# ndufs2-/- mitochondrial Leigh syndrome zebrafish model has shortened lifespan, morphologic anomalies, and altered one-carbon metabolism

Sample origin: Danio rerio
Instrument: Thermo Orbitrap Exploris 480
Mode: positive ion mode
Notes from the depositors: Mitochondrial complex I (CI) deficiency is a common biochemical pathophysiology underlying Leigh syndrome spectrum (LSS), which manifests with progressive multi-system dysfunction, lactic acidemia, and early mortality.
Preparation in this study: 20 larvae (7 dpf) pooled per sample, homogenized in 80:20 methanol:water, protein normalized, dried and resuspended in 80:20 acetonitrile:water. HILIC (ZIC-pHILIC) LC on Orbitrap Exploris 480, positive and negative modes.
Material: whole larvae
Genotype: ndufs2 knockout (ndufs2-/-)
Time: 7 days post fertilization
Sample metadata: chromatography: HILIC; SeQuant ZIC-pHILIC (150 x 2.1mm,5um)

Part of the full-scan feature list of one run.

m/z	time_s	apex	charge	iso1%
124.087	34	5.8e5	-	-
207.018	36	7.2e5	-	-
123.056	36	2.9e5	-	-
194.998	36	2.7e5	-	-
156.077	36	2.1e5	-	-
198.088	36	1.7e5	-	-
200.969	36	1.0e5	-	-
137.065	36	9.7e4	-	-
139.988	36	8.8e4	-	-
760.587	37	1.4e6	-	-
524.373	37	4.1e5	1	31
496.341	37	3.1e5	-	-
806.572	37	2.6e5	-	-
369.353	37	1.8e5	-	-
187.127	37	1.7e5	-	-
815.702	37	1.6e5	-	-
304.301	37	1.5e5	-	-
310.202	37	1.4e5	-	-
106.050	37	1.4e5	-	-
332.332	37	1.3e5	-	-
759.575	37	1.1e5	-	-
186.124	37	1.0e5	-	-
383.332	37	9.7e4	-	-
570.459	37	8.4e4	-	-
125.108	37	8.3e4	-	-
144.066	37	8.1e4	-	-
165.114	39	4.6e5	1	10
230.141	39	3.5e5	-	-
90.055	39	2.7e5	-	-
116.071	39	2.5e5	-	-
125.071	39	2.0e5	-	-
143.082	39	1.5e5	-	-
190.108	39	1.1e5	-	-
101.071	39	1.1e5	-	-
102.128	39	1.0e5	-	-
217.105	39	1.0e5	-	-
798.542	39	8.5e4	-	-
250.052	40	8.0e5	-	-
234.078	40	6.4e5	-	-
166.098	40	2.5e5	-	-
100.112	40	2.1e5	-	-
83.061	40	2.0e5	-	-
162.077	40	1.4e5	-	-
88.051	40	1.3e5	-	-
166.087	40	1.3e5	-	-
98.919	40	1.1e5	-	-
250.025	40	1.1e5	-	-
210.080	42	6.6e5	-	-
208.119	42	2.8e5	-	-
207.125	42	1.5e5	-	-
168.077	42	1.3e5	-	-
86.060	42	1.3e5	-	-
97.040	42	1.0e5	-	-
248.036	42	9.1e4	-	-
169.134	42	8.2e4	-	-
112.896	43	3.8e5	-	-
88.112	43	3.0e5	-	-
80.948	43	1.3e5	-	-
158.082	43	1.2e5	-	-
140.986	43	9.5e4	-	-
212.093	43	8.5e4	-	-
212.099	43	8.2e4	-	-
96.922	44	3.4e5	-	-
208.170	44	1.9e5	-	-
111.056	44	1.4e5	-	-
114.893	44	1.4e5	-	-
167.080	44	1.1e5	-	-
150.113	46	6.3e5	-	-
185.165	46	3.4e5	1	12
158.097	46	2.4e5	-	-
207.160	46	9.9e4	-	-
813.687	46	8.5e4	-	-
171.113	47	1.5e6	-	-
603.536	47	1.3e6	-	-
247.167	47	1.1e6	-	-
134.082	47	4.2e5	-	-
226.192	47	2.9e5	-	-
212.176	47	2.8e5	-	-
211.138	47	1.9e5	-	-
166.108	47	1.3e5	-	-
128.071	47	1.1e5	-	-
665.534	49	8.2e5	-	-
104.071	49	7.4e5	-	-
681.508	49	6.6e5	-	-
274.275	49	4.5e5	-	-
86.097	49	4.0e5	-	-
551.505	49	3.6e5	-	-
195.123	49	2.6e5	-	-
279.094	49	2.6e5	-	-
520.510	50	1.5e6	1	40
688.610	50	1.3e6	1	51
556.531	50	1.3e6	1	43
653.573	50	1.3e6	1	36
313.274	50	1.2e6	-	-
387.311	50	8.5e5	-	-
84.509	50	7.6e5	-	-
355.285	50	7.6e5	-	-
538.521	50	7.4e5	-	-
628.552	50	6.9e5	-	-
610.185	50	5.9e5	-	-
